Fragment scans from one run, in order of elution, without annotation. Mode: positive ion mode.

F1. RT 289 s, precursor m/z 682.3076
MZ = { 199.1412,208.1468,227.1378,236.1064,281.1262,411.1525,428.1823,430.2137,439.1519,445.2589,456.9128,477.0440,479.2122,535.2604,551.2122,551.2574,610.8910,620.3040,626.0837,628.7063,646.2911,654.3231,664.2534,664.2960,664.8980,664.9969,682.3074 };
intensity = { 84,78,87,23,10,45,139,18,62,56,21,23,6,25,46,7,20,26,22,11,33,23,102,181,13,81,999 };

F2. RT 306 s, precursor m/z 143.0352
MZ = { 42.0317,60.9858,69.0331,73.0280,81.0328,96.9601,97.0273,102.0129,102.0617,125.0719,143.0333 };
intensity = { 17,114,163,17,21,50,53,999,16,48,313 };

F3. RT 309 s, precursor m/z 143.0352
MZ = { 55.9347,57.0327,60.9860,69.0329,73.0285,96.9594,97.0257,97.9673,102.0132,102.0513,113.0218,113.0456,135.1386,143.0337 };
intensity = { 17,18,342,91,58,101,76,49,672,9,68,11,15,999 };

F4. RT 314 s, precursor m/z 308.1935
MZ = { 103.0542,137.0584,137.0817,166.9998,183.8322,207.0927,216.0447,216.1012,273.1667,290.8385,308.1943 };
intensity = { 59,159,22,80,61,142,232,6,111,43,999 };

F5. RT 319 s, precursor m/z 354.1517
MZ = { 85.0647,87.0438,98.0942,109.1007,140.0313,162.0983,165.0938,167.0668,171.1138,189.0865,193.1197,205.0824,205.2326,207.1686,208.0609,211.1119,233.1212,233.2530,236.1299,237.1089,246.1128,247.1301,264.1252,275.1280,290.1370,354.1528 };
intensity = { 34,10,11,10,467,18,11,8,7,30,27,72,13,5,27,6,23,8,6,188,8,32,10,17,11,999 };

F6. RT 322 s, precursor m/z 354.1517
MZ = { 99.0440,127.0953,127.1226,140.0317,141.0332,149.0234,165.0542,165.0895,166.0928,177.0194,183.1836,205.0837,237.1109,237.1429,237.1855,269.0681,275.1277,290.1384,293.1410,308.1887,354.1530 };
intensity = { 20,76,7,358,57,10,102,62,12,41,67,138,309,18,10,61,108,69,10,55,999 };

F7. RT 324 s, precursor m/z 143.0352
MZ = { 47.0123,55.9342,60.9854,69.0327,96.9606,97.0280,97.1307,102.0132,102.0637,109.9891,115.0386,126.0307,143.0329 };
intensity = { 104,42,117,169,244,24,19,724,9,23,23,124,999 };

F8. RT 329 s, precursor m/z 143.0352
MZ = { 55.9344,60.9862,69.0127,69.0327,73.0275,83.0103,97.0269,97.0489,97.9531,102.0127,102.0512,125.0219,125.0351,143.0333 };
intensity = { 77,326,31,29,110,69,47,14,6,515,6,33,7,999 };

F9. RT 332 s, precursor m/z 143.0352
MZ = { 41.0372,43.9833,55.9334,60.9855,61.0142,66.0090,67.0176 };
intensity = { 124,92,71,999,36,101,13 };

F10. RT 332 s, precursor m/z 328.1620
MZ = { 93.0697,188.0689,222.0159,243.0811,328.1619 };
intensity = { 45,177,93,106,999 };

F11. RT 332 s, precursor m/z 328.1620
MZ = { 64.9774,69.0332,69.0689,128.1193,129.0703,273.0739 };
intensity = { 999,834,39,60,270,353 };

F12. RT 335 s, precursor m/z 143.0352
MZ = { 43.9829,45.0398,55.0164,55.9339,58.9426,60.9853,67.0170,69.0327,77.0148,87.0062,87.0228,96.0201,97.0279,102.0127,102.0548,105.0680,143.0330 };
intensity = { 103,12,72,206,22,86,57,244,74,101,16,58,101,766,13,22,999 };

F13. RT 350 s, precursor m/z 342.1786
MZ = { 67.0017,67.0459,119.0730,119.1265,158.0538,165.9605,192.0414,201.0959,208.0528,208.1057,208.1739 };
intensity = { 999,70,405,30,250,73,328,242,218,954,53 };

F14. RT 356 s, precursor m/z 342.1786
MZ = { 130.0663,130.0928,135.0668,135.1142,136.0729,136.1244,137.1034,142.0600,176.9307,192.8469,192.8804,208.2092,219.2721,236.1007,236.2392,267.3246 };
intensity = { 573,92,727,21,999,24,267,742,540,185,17,60,215,124,41,24 };

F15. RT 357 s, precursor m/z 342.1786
MZ = { 121.0499,121.1095,125.9996,126.0570,132.9385,132.9868,138.0544,181.0227 };
intensity = { 492,18,394,16,999,12,239,33 };

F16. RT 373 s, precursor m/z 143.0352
MZ = { 45.0321,51.0216,55.9337,56.9646,57.9340,60.9862,61.0143,68.0259,68.0544,113.0238 };
intensity = { 82,50,230,369,239,999,22,203,16,53 };

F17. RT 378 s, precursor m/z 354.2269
MZ = { 85.0634,103.0742,105.0681,107.0857,115.0755,151.1107,155.1047,156.0780,157.1014,165.1267,173.1327,187.1119,195.1379,205.1228,211.1429,229.1601,240.8854,247.1689,248.1715,252.7433,261.1855,265.1768,279.1946,321.0925,322.2014,336.2155,352.1445,354.2299 };
intensity = { 149,255,38,175,164,104,65,44,80,101,58,61,76,80,39,258,34,999,49,38,344,49,177,21,154,47,26,572 };

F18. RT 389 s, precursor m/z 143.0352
MZ = { 60.9854,69.0324,83.0121,96.9605,98.9715,102.0127,114.0872,125.0197,126.0294,126.0728,143.0339 };
intensity = { 189,66,116,55,69,658,18,7,126,8,999 };

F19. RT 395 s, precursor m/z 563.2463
MZ = { 207.2619,212.0713,212.0930,269.0394,281.1271,342.1759,369.7379,384.1913,384.6838,384.9885,402.2504,414.2012,414.2803,415.2022,415.2716,447.9247,455.5104,509.2350,545.0627,549.1281,559.6570,559.9599,560.0251,561.1678,563.2476 };
intensity = { 23,40,8,34,37,43,6,145,10,11,9,305,6,10,5,40,12,28,18,14,24,18,29,20,999 };

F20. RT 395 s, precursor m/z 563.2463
MZ = { 134.0974,177.0235,223.0850,243.1090,268.0778,297.1606,297.2375,297.2618,297.2803,297.9529,298.1621,324.1670,325.0495,325.1560,342.1823,382.1732,384.1895,384.2296,385.1920,396.4015,412.2264,414.2013,414.5054,415.2022,415.4628,501.0833,541.4222,563.2432 };
intensity = { 265,83,106,90,46,470,20,74,25,64,96,122,19,91,74,321,719,100,106,32,46,999,22,11,22,28,37,41 };

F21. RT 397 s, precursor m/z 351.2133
MZ = { 79.0528,124.9894,216.0677,311.7812,349.0778 };
intensity = { 406,999,423,220,77 };

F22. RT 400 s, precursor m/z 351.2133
MZ = { 109.9877,114.0920,114.1120,114.1505 };
intensity = { 90,999,123,47 };

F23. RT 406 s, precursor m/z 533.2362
MZ = { 42.0323,109.0347,162.0541,182.0778,184.0716,214.0488,258.0844,258.1154,342.1783,342.4213,343.3747,358.6790,435.0345 };
intensity = { 255,69,79,191,151,170,49,10,999,64,24,27,34 };

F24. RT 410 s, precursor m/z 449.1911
MZ = { 44.0338,53.0702,55.0175,67.0525,83.0476,95.0477,105.0331,109.0258,111.0426,123.0412,135.0788,136.0387,137.0219,150.0179,151.0348,151.1108,167.0536,174.0529,181.0101,186.2221,189.2073,198.0544,203.0349,209.1547,235.1330,238.1462,246.0045,252.1597 };
intensity = { 81,52,141,269,90,269,137,96,314,119,232,279,259,324,205,146,117,271,167,261,64,67,91,243,999,61,138,465 };

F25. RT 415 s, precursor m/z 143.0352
MZ = { 60.9862,69.0332,69.0643,83.0195,83.9759,83.9951,97.0261,102.0125,103.9696,143.0334 };
intensity = { 116,199,12,19,37,7,59,134,7,999 };

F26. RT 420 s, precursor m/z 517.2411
MZ = { 110.0425,119.0156,182.0780,190.0266,201.0668,229.0961,229.1597,247.0681,281.8219,342.1465,342.1805,342.2481,342.9908,448.6773 };
intensity = { 66,251,146,90,66,183,10,16,23,240,999,21,133,38 };

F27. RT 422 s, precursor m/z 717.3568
MZ = { 114.0919,134.0950,142.0845,156.0770,182.0784,202.0838,209.0887,211.0823,229.0925,230.0772,241.0983,266.1139,297.1571,303.1690,314.0904,324.1676,325.1532,326.1545,342.1793,343.1605,343.1763,370.1735,370.2687,371.1745 };
intensity = { 18,17,15,13,49,15,10,15,16,54,13,17,23,27,13,228,238,12,100,15,15,999,12,32 };

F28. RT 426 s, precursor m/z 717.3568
MZ = { 134.0966,142.0852,161.1073,181.0934,182.0798,191.0807,209.0927,211.0863,230.0773,234.0980,241.0971,281.1616,290.3315,297.1545,306.7856,322.8916,324.1673,325.1522,325.9495,326.1565,329.1892,342.1337,342.1747,368.0588,370.1728,371.3405,509.2002,531.1636 };
intensity = { 127,29,26,26,85,75,19,34,88,18,18,77,25,78,20,16,462,470,35,43,29,95,116,17,999,20,20,23 };

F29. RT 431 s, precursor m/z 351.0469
MZ = { 62.0686,105.0684,105.1067,202.0337,205.0352,234.0517,263.0290,292.0370,293.0699,307.0157,351.0491 };
intensity = { 182,715,28,742,312,375,999,161,103,298,556 };

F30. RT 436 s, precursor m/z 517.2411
MZ = { 179.1181,182.0767,182.1217,252.1270,342.1780,342.6710,349.0457,359.9812,360.0807,386.1011 };
intensity = { 71,231,22,101,999,10,31,89,11,12 };

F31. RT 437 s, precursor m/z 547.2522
MZ = { 134.0965,136.0724,182.0785,184.0713,185.0788,195.1101,200.0644,201.0999,211.0819,212.0670,223.0832,241.0947,267.1112,275.0534,297.1572,309.0919,324.1659,325.1521,342.1775,343.3937,382.1738,384.1802,414.1998,414.4370,415.2025,477.0760,515.2242,519.2627 };
intensity = { 99,38,182,46,41,64,33,68,30,67,119,57,47,31,296,50,95,298,191,25,55,99,999,24,32,63,95,36 };

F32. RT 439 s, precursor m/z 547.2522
MZ = { 108.0039,136.0722,137.0815,152.0553,156.0794,162.0196,182.0782,185.0820,196.0904,223.0823,250.0828,275.0535,283.1411,297.1567,324.1659,325.1562,326.1544,326.7216,342.1777,343.2593,354.1490,354.1772,366.1786,382.1741,414.1986,415.2008,515.1972,529.0544 };
intensity = { 106,24,155,72,55,46,130,65,70,613,74,148,47,467,80,92,107,41,177,35,24,33,89,647,999,135,38,39 };

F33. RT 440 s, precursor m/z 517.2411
MZ = { 69.9438,93.0695,110.0448,152.0384,182.0752,195.1100,198.0513,218.0509,271.2087,342.1783,342.2482,343.1828,443.9827 };
intensity = { 21,187,166,86,105,112,45,11,54,999,15,177,15 };

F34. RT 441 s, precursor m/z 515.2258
MZ = { 62.9818,140.0636,182.0765,196.0418,275.0818,342.1773,342.2265,342.8624,343.7032,344.2106,345.0810 };
intensity = { 260,131,214,27,136,999,28,15,10,28,21 };

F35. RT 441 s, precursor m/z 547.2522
MZ = { 177.1063,274.0485,300.7568,325.1498,342.1791,342.8880,372.1632,372.2003,392.9551,411.7668,414.1988,414.3246,414.6640,414.9134,415.1175,415.4619,515.1580,515.2250,515.3385,544.2074,547.2543 };
intensity = { 46,117,61,106,368,44,145,25,19,18,997,48,165,32,19,50,10,155,13,36,999 };

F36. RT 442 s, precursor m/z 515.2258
MZ = { 85.0627,181.0962,342.1796,342.2484,342.3382,343.1863 };
intensity = { 21,174,999,34,18,154 };

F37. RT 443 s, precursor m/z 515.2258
MZ = { 72.0808,108.8709,110.0454,110.0971,139.9537,181.1994,182.0763,182.1496,244.1353,253.1336,324.0472,325.1494,340.2439,342.1795,342.2306,343.1762,343.3486 };
intensity = { 124,33,250,25,84,32,414,12,13,33,32,207,56,999,44,30,13 };

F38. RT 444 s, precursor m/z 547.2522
MZ = { 122.0283,134.0976,241.0965,265.0262,297.1574,313.0516,325.1541,342.1788,391.6821,411.6785,412.7059,414.2001,414.2733,414.7233,414.7516,414.7804,414.8222,415.1996,415.4924,502.2113,515.2291,544.9656,547.2530 };
intensity = { 49,24,34,37,19,24,28,204,8,23,8,557,11,9,6,7,13,37,7,11,20,16,999 };

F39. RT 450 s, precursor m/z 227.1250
MZ = { 131.0840,227.1246 };
intensity = { 245,999 };

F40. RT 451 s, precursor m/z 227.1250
MZ = { 77.0393,77.2128,89.2241 };
intensity = { 303,999,593 };

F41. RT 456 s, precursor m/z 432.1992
MZ = { 115.0756,119.0863,131.0840,140.0311,140.0943,140.1451,140.9645,161.0955,185.0961,197.1324,261.1458,264.1251,271.1655,272.9643,282.8168,283.1404,285.1483,285.2246,315.1591,429.6898,429.7256,432.1985 };
intensity = { 30,91,23,516,10,25,17,25,88,72,25,30,107,14,10,18,127,7,236,8,7,999 };

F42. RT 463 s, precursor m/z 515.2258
MZ = { 81.0166,110.0592,134.0962,135.0997,135.1226,136.0722,142.0625,182.0765,325.1503,342.1815,342.2674,343.1819 };
intensity = { 26,45,25,136,28,36,84,21,111,999,13,48 };

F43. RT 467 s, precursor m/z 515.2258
MZ = { 182.0781,196.0372,298.1555,325.1523,342.1790,342.2522,342.3701,343.1501,343.1768,345.1054,354.1395,497.2139,515.2246 };
intensity = { 56,102,17,28,999,13,10,11,29,14,11,79,255 };

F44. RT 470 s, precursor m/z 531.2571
MZ = { 171.0665,265.1299,325.1614,342.1793,342.2656,342.3952,342.6702,342.7726,356.1922,358.1503,498.2261,499.2209,531.2584 };
intensity = { 21,25,13,999,25,16,20,13,26,19,31,16,815 };

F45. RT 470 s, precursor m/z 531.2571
MZ = { 134.0975,137.0574,170.1934,182.0798,202.0818,221.1133,236.1012,236.1507,249.0887,252.2601,256.9934,257.0259,296.1121,297.1545,325.1465,327.1149,338.1835,342.1775,342.2507,342.6519,342.9777,343.1053,343.1246,372.1701,384.1891,475.8212,499.2306,531.2646 };
intensity = { 48,62,51,65,143,74,211,10,185,22,180,25,54,89,87,22,86,999,10,27,11,41,23,72,182,18,76,10 };

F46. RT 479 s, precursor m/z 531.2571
MZ = { 72.0805,86.9283,123.0436,135.0989,136.0714,142.0383,183.0543,251.1201,256.1190,283.1403,297.1620,299.1129,308.0577,325.1496,327.2152,342.1796,342.2789,343.1768,343.2515,343.7074,346.1205,356.1373,366.4495,499.2279,513.2477,513.2769,531.2576 };
intensity = { 109,45,56,40,56,102,115,30,20,75,46,89,11,134,11,999,10,97,15,29,21,27,47,21,56,13,46 };

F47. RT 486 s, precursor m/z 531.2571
MZ = { 182.0766,212.0307,342.1789,342.2764,343.1813,356.1964,384.1889,531.2574 };
intensity = { 13,11,999,13,21,27,11,366 };

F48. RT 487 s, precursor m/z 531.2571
MZ = { 81.0192,110.0456,110.0961,134.0959,136.0730,137.0794,179.0751,182.0790,183.0275,183.0644,185.0824,198.0494,199.0586,201.1017,297.1556,325.1492,342.1790,342.7908,342.8172,343.0930,495.1981,499.2280,531.2592 };
intensity = { 13,112,11,17,21,31,33,87,120,14,83,29,178,14,145,83,999,40,20,63,69,19,109 };

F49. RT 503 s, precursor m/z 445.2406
MZ = { 67.0527,67.0770,97.0664,125.9994,126.0222,175.1119,224.1470,224.1872,235.1305,253.1219,310.1427,385.2192 };
intensity = { 983,74,245,730,81,657,999,66,304,570,145,506 };

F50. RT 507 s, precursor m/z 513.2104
MZ = { 79.9284,86.0953,118.0847,118.1021,167.0892,182.0775,211.0473,241.0938,244.1370,245.8744,266.1121,283.1404,283.1640,297.1602,324.1666,325.1520,325.2424,325.2861,336.1203,343.1624,357.8431,372.1331,373.1106,445.2429,469.2272,510.3526,510.6207,513.2100 };
intensity = { 28,46,61,11,34,13,92,55,6,45,36,42,14,34,209,411,9,7,19,41,27,11,20,9,22,14,29,999 };

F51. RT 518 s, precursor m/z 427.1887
MZ = { 55.0163,55.0549,108.0573,298.1436,298.1910,306.1704,306.2292,306.2539,306.3499,308.1892,311.7621,338.1438,338.2260,345.1339,345.2140,351.2701,354.6648,356.1517,391.1485,409.1529,409.3076,427.1895 };
intensity = { 164,6,56,176,13,455,29,13,78,25,18,104,9,175,15,206,40,229,15,58,62,999 };

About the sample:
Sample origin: Aspergillus section Flavi
Instrument: Agilent Quadrupole Time-of-Flight LC/MS
Study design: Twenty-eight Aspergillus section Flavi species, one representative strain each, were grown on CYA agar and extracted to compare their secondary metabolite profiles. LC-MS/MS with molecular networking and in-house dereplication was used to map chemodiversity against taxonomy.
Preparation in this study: Three-point inoculation on CYA, 7 days at 25 C in the dark; plugs extracted with isopropanol:ethyl acetate (1:3) with 1% formic acid, sonicated, dried, redissolved in methanol; Agilent QTOF LC-MS/MS, positive ESI.
Medium: Czapek yeast agar (CYA)
Time: 7 days
Material: agar culture plugs
Extract: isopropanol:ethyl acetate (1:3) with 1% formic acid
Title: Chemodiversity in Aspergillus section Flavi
